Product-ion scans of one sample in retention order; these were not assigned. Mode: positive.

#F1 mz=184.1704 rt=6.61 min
72.938:137 84.960:98 97.969:159 113.964:999 131.974:98 141.959:457 149.133:61 159.969:142 167.143:43 184.170:97

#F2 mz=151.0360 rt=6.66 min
89.060:42 100.025:111 110.009:85 111.969:60 121.029:130 128.020:380 129.020:44 149.024:999

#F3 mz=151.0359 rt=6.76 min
89.060:41 100.025:118 105.004:41 110.009:84 111.969:57 121.029:129 128.020:399 129.020:40 149.024:999

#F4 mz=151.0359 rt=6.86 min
82.014:41 100.025:108 105.004:43 110.009:94 111.969:53 121.029:136 128.020:383 149.024:999

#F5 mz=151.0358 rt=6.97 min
82.014:46 100.025:112 105.004:45 110.009:102 111.969:59 121.029:131 128.020:395 129.020:40 149.023:999

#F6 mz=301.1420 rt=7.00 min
211.058:53 299.110:999 301.141:304

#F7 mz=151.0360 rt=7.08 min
82.014:44 89.060:42 100.025:116 105.004:41 110.009:86 111.969:55 121.029:120 128.020:397 129.020:45 149.024:999

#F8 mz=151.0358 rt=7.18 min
82.014:46 100.025:120 110.009:98 111.969:54 121.029:130 128.020:386 149.024:999

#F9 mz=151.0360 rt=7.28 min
82.014:42 89.060:40 100.025:116 105.004:42 110.009:94 111.969:51 121.029:125 128.020:396 129.020:42 149.024:999

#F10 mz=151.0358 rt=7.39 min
82.014:47 89.060:41 100.025:118 110.009:89 111.969:55 121.029:142 128.019:388 129.020:42 149.023:999

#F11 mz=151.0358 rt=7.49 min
82.014:45 100.025:111 105.004:42 110.009:96 111.969:51 121.029:125 128.019:370 129.020:41 149.023:999

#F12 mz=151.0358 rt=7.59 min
82.014:41 100.025:111 105.004:41 110.009:95 111.969:56 121.029:132 128.020:387 129.020:45 149.024:999

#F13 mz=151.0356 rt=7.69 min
100.025:119 105.004:42 110.009:85 111.969:54 121.029:131 128.020:402 129.020:44 149.024:999

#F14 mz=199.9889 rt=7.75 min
50.059:49 83.061:40 91.033:73 116.144:184 198.081:999

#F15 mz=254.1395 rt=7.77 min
198.081:999 199.085:66 200.077:42

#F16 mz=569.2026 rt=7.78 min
238.112:207 252.030:40 260.003:204 262.001:64 278.013:88 300.034:900 301.038:86 302.032:230 306.045:96 316.065:606 317.069:66 318.045:407 318.064:121 319.047:53 320.043:100 328.041:47 334.076:584 335.079:76 336.074:170 357.092:65 569.202:999

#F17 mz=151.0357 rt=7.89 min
82.014:41 89.060:42 100.025:114 105.004:41 110.009:93 111.969:48 121.029:125 128.019:401 129.020:42 149.023:999

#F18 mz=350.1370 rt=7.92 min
57.071:9 73.049:6 80.948:7 90.977:9 123.042:12 123.081:6 125.096:6 137.096:8 149.024:16 179.068:8 190.208:6 210.832:11 210.842:7 233.116:9 258.038:6 289.141:6 291.121:7 291.156:13 293.136:21 293.172:5 348.215:7 350.136:999

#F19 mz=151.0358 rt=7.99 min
82.014:41 89.060:48 100.025:124 105.004:48 110.009:85 111.969:53 121.029:128 128.020:391 129.020:40 149.024:999

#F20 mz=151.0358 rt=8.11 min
89.060:43 100.025:127 105.004:48 110.009:87 111.969:44 121.029:128 128.020:418 129.020:50 149.024:999

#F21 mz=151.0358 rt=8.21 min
89.060:43 100.025:116 105.004:47 110.009:87 111.969:57 121.029:137 128.020:395 129.020:44 149.024:999

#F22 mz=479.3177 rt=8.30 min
200.237:321 201.241:40 250.178:76 405.244:60 423.254:999 424.257:220 479.317:980

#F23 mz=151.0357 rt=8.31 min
82.014:46 89.060:45 100.025:115 105.004:42 110.009:96 111.969:55 121.029:140 128.020:389 129.020:46 149.024:999

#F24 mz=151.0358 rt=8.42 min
82.014:46 89.060:41 100.025:116 105.004:41 110.009:93 111.969:51 121.029:133 128.020:385 149.023:999

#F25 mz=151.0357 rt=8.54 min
100.025:109 105.004:45 110.009:75 111.969:47 121.029:134 128.020:378 129.020:43 149.024:999

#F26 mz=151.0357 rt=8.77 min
100.025:81 110.009:64 111.969:46 121.029:125 128.020:275 149.023:999

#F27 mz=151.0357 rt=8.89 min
89.060:43 100.025:104 105.004:41 110.009:58 111.969:50 121.029:138 128.020:314 149.023:999 151.036:49

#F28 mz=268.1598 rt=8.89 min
91.058:41 93.037:49 95.086:43 123.081:45 167.086:650 170.049:48 186.222:80 212.097:999 213.101:67 249.185:52 268.159:940

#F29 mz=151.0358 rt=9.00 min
89.060:46 100.025:90 110.009:61 111.969:54 121.029:130 128.019:303 149.023:999 151.035:41

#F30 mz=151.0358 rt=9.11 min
89.060:46 100.025:94 105.004:40 110.009:51 111.969:44 121.029:134 128.020:303 149.024:999 151.035:45

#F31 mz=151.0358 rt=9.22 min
89.060:46 100.025:80 110.009:49 111.969:44 121.029:132 128.020:260 149.024:999 149.096:42

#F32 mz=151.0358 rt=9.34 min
89.060:44 100.025:77 110.009:44 111.969:40 121.029:140 128.020:251 149.024:999 151.036:41

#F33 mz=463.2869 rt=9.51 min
130.159:149 226.147:177 227.152:43 239.064:55 240.059:98 330.106:823 331.114:999 332.117:113 373.161:614 374.164:89 421.161:641 421.239:238 422.168:374 422.241:69 423.172:55 463.287:709

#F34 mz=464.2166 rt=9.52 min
130.159:878 131.163:93 226.147:132 227.152:41 239.064:50 240.058:94 330.106:818 331.113:999 332.117:184 373.161:578 374.164:125 421.161:546 421.238:163 422.167:378 422.241:58 423.174:86 464.215:638

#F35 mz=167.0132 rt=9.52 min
150.031:111 165.055:999

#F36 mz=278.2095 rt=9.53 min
57.071:41 149.024:999 150.027:61 157.050:59 278.209:717

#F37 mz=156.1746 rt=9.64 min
72.938:252 90.948:134 113.964:999 131.974:303

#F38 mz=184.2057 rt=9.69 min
72.938:125 97.969:198 102.128:86 105.034:180 113.964:999 131.974:80 141.959:461 159.969:121 184.206:462

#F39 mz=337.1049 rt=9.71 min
54.998:7 57.071:8 62.018:8 69.941:8 72.972:7 86.874:7 97.903:8 109.102:7 123.081:8 194.894:7 275.708:10 335.183:22 335.219:20 337.105:999

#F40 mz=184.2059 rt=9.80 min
72.938:140 97.969:145 105.034:187 113.964:999 131.974:102 141.959:420 159.969:153 184.206:278

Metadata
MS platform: Q Exactive HF-X
Method: positive mode, MS2, Q Exactive HF-X
Run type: blank
Study: DOM Interlab-LCMS 2021 - lab 18
